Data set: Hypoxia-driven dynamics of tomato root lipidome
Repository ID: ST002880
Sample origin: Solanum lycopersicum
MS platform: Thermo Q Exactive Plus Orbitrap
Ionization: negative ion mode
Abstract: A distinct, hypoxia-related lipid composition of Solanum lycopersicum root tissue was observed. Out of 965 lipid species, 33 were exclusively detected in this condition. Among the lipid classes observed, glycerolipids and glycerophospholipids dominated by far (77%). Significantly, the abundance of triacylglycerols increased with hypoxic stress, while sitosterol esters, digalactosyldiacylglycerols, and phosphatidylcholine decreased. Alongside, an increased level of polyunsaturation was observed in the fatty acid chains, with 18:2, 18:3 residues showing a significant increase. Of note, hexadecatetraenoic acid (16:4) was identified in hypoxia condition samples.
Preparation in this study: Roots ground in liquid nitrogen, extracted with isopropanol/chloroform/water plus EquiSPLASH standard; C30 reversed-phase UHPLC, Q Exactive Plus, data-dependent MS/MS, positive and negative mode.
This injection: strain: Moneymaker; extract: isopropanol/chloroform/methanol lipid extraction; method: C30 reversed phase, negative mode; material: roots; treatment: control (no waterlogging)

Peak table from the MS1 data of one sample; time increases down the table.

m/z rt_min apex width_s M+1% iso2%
147.920 5.11 1.3e5 58 - -
144.928 5.12 7.2e4 9 - -
133.922 5.12 3.9e5 3 - -
101.923 5.12 1.2e5 68 - -
130.928 5.13 1.8e5 140 - -
117.918 5.14 2.9e5 6 - -
101.940 5.14 2.5e5 8 - -
115.924 5.14 8.1e4 55 - -
100.925 5.15 4.2e5 5 - -
461.247 5.15 7.0e4 8 35 -
163.921 5.16 8.2e4 64 - -
148.938 5.16 6.6e4 11 - -
115.915 5.16 6.5e4 12 - -
117.935 5.17 4.8e5 54 - -
114.933 5.17 3.1e5 8 - -
265.144 5.17 5.9e4 7 - -
131.914 5.18 4.1e5 65 - -
114.989 5.19 6.1e4 15 - -
112.988 5.20 6.5e4 15 - -
113.024 5.20 6.4e4 6 - -
100.925 5.21 4.7e5 7 - -
241.913 5.24 8.5e4 53 - -
144.928 5.24 8.1e4 18 - -
144.979 5.24 7.1e4 13 - -
115.960 5.24 6.7e4 13 - -
101.940 5.25 2.7e5 4 - -
144.916 5.28 6.8e4 18 - -
114.933 5.28 2.6e5 6 - -
117.918 5.28 2.6e5 4 - -
100.925 5.29 3.8e5 3 - -
100.924 5.30 3.7e5 6 - -
117.918 5.35 2.7e5 3 - -
144.866 5.35 6.2e4 2 - -
448.156 5.37 1.2e5 20 38 -
113.023 5.37 8.1e4 2 - -
148.938 5.38 6.3e4 16 - -
117.918 5.39 2.6e5 2 - -
115.879 5.40 6.3e4 6 - -
144.865 5.40 6.6e4 3 - -
115.915 5.40 6.0e4 10 - -
100.925 5.41 3.7e5 7 - -
303.899 5.42 4.8e5 57 - -
101.940 5.42 2.7e5 13 - -
144.928 5.42 7.1e4 9 - -
112.988 5.42 5.8e4 20 - -
113.023 5.44 7.9e4 4 - -
144.978 5.44 6.6e4 4 - -
101.923 5.45 1.1e5 23 - -
117.918 5.46 2.8e5 6 - -
145.049 5.48 1.4e5 5 - -
115.915 5.48 6.0e4 10 - -
113.023 5.50 6.8e4 2 - -
144.978 5.50 6.2e4 3 - -
115.959 5.50 6.2e4 2 - -
112.980 5.51 5.8e4 7 - -
133.922 5.57 3.0e5 3 - -
101.940 5.57 2.3e5 3 - -
144.928 5.58 6.1e4 10 - -
117.918 5.59 2.6e5 5 - -
115.916 5.59 5.8e4 3 - -
100.925 5.59 3.5e5 3 - -
117.924 5.59 8.9e4 14 - -
144.917 5.60 6.9e4 7 - -
144.978 5.63 6.2e4 8 - -
193.931 5.63 6.1e4 34 - -
115.959 5.63 6.0e4 8 - -
114.933 5.64 2.7e5 9 - -
115.915 5.64 6.0e4 8 - -
144.928 5.65 7.0e4 12 - -
115.879 5.65 6.6e4 6 - -
113.925 5.66 4.6e5 18 - -
133.922 5.66 3.4e5 16 - -
174.925 5.66 8.5e4 53 - -
144.866 5.66 6.8e4 5 - -
100.925 5.67 3.6e5 3 - -
117.918 5.67 2.5e5 2 - -
148.938 5.67 7.4e4 24 - -
112.945 5.67 6.0e4 6 - -
115.960 5.68 5.8e4 3 - -
100.925 5.69 3.6e5 5 - -
101.940 5.69 2.5e5 20 - -
115.915 5.70 6.8e4 8 - -
118.931 5.70 5.9e4 65 - -
179.891 5.70 1.3e5 52 - -
200.851 5.70 7.0e4 68 - -
258.909 5.71 6.0e4 17 - -
117.918 5.72 2.8e5 3 - -
213.918 5.72 1.5e5 54 - -
163.896 5.72 1.2e5 52 - -
144.916 5.72 7.2e4 4 - -
257.909 5.73 4.7e5 53 - -
114.933 5.73 2.8e5 12 - -
113.023 5.73 8.4e4 5 - -
144.979 5.73 6.8e4 7 14 -
115.959 5.73 6.3e4 5 - -
115.924 5.74 6.5e4 12 - -
144.866 5.78 6.7e4 6 - -
115.879 5.78 6.2e4 5 - -
118.926 5.79 1.5e5 2 - -
115.923 5.79 6.2e4 12 - -
100.925 5.82 3.6e5 11 - -
117.918 5.82 2.7e5 6 - -
112.946 5.83 6.8e4 4 - -
144.916 5.83 6.4e4 11 - -
301.904 5.83 5.7e4 55 - -
113.023 5.85 9.6e4 6 - -
144.979 5.85 6.5e4 7 - -
115.960 5.85 6.1e4 8 - -
117.918 5.86 2.5e5 5 - -
112.988 5.89 9.5e4 11 - -
384.161 5.89 1.7e5 22 - -
112.945 5.89 1.1e5 4 - -
112.988 5.89 8.2e4 12 - -
113.988 5.90 3.4e5 12 - -
113.024 5.91 1.3e5 8 - -
112.980 5.91 1.0e5 8 - -
151.988 5.91 6.2e4 74 - -
158.990 5.94 7.4e4 14 - -
117.918 5.95 2.4e5 2 - -
112.980 5.96 1.0e5 7 - -
115.879 5.97 5.8e4 13 - -
501.314 5.97 5.9e4 13 - -
117.918 6.00 2.5e5 5 - -
117.924 6.00 9.7e4 31 - -
118.924 6.02 4.8e5 3 - -
113.023 6.02 1.1e5 3 - -
115.915 6.02 6.5e4 6 - -
144.916 6.02 6.0e4 9 - -
148.938 6.03 6.8e4 182 - -
115.924 6.03 6.6e4 21 - -
144.928 6.03 6.3e4 10 - -
113.023 6.04 1.2e5 3 - -
118.924 6.05 5.1e5 1 - -
115.915 6.05 6.0e4 7 - -
158.990 6.07 7.5e4 5 - -
468.143 6.09 8.2e4 24 - -
112.980 6.10 1.1e5 5 - -
113.988 6.11 4.1e5 6 - -
113.023 6.11 1.5e5 3 - -
112.980 6.11 1.2e5 11 - -
398.161 6.12 1.1e5 21 20 -
301.239 6.12 6.4e4 11 20 -
159.978 6.13 2.2e5 25 - -
112.946 6.13 1.0e5 4 - -
113.024 6.13 9.1e4 4 - -
113.988 6.14 4.0e5 11 - -
514.133 6.14 1.1e5 21 - -
255.233 6.14 7.9e4 8 - -
610.391 6.14 6.5e4 7 45 -
194.035 6.14 5.9e4 298 - -
147.920 6.16 1.3e5 79 - -
248.960 6.16 1.2e5 6 - -
160.978 6.16 8.5e4 23 - -
158.990 6.16 8.0e4 12 - -
156.980 6.17 4.1e5 24 - -
160.973 6.17 2.0e5 23 - -
114.988 6.17 1.1e5 12 - -
100.924 6.20 3.0e5 3 - -
115.959 6.20 5.7e4 5 - -
193.931 6.22 6.1e4 16 - -
144.916 6.22 5.7e4 11 - -
115.915 6.26 6.2e4 12 - -
144.866 6.27 6.3e4 10 - -
115.880 6.28 5.9e4 2 - -
100.925 6.30 3.3e5 4 - -
117.918 6.30 2.5e5 3 - -
144.916 6.30 6.6e4 7 - -
101.940 6.33 2.2e5 25 - -
117.918 6.34 2.6e5 4 - -
144.928 6.35 6.3e4 19 - -
114.933 6.35 2.6e5 29 - -
112.980 6.35 6.7e4 5 - -
101.940 6.37 2.2e5 5 - -
115.960 6.37 6.5e4 5 - -
144.978 6.37 6.1e4 5 - -
113.023 6.38 1.1e5 4 - -
494.159 6.40 7.7e4 17 35 -
410.177 6.42 1.1e5 15 35 -
381.174 6.43 2.9e5 9 26 -
115.879 6.43 6.1e4 8 - -
162.892 6.43 5.7e4 48 - -
113.988 6.44 2.9e5 34 - -
540.149 6.44 8.5e4 10 - -
115.915 6.44 5.8e4 12 - -
424.177 6.44 5.7e4 9 - -
113.925 6.45 4.6e5 42 - -
117.918 6.45 2.9e5 7 - -
133.922 6.46 3.7e5 13 - -
144.928 6.46 6.7e4 14 - -
100.925 6.48 3.7e5 10 - -
101.940 6.48 2.1e5 6 - -
144.916 6.51 6.6e4 17 - -
100.925 6.52 3.2e5 2 - -
117.918 6.52 2.6e5 2 - -
179.891 6.52 1.1e5 66 - -
144.978 6.52 6.5e4 6 - -
213.918 6.53 1.3e5 30 - -
115.916 6.53 6.4e4 6 - -
163.896 6.54 9.9e4 17 - -
301.904 6.54 5.7e4 44 17 -
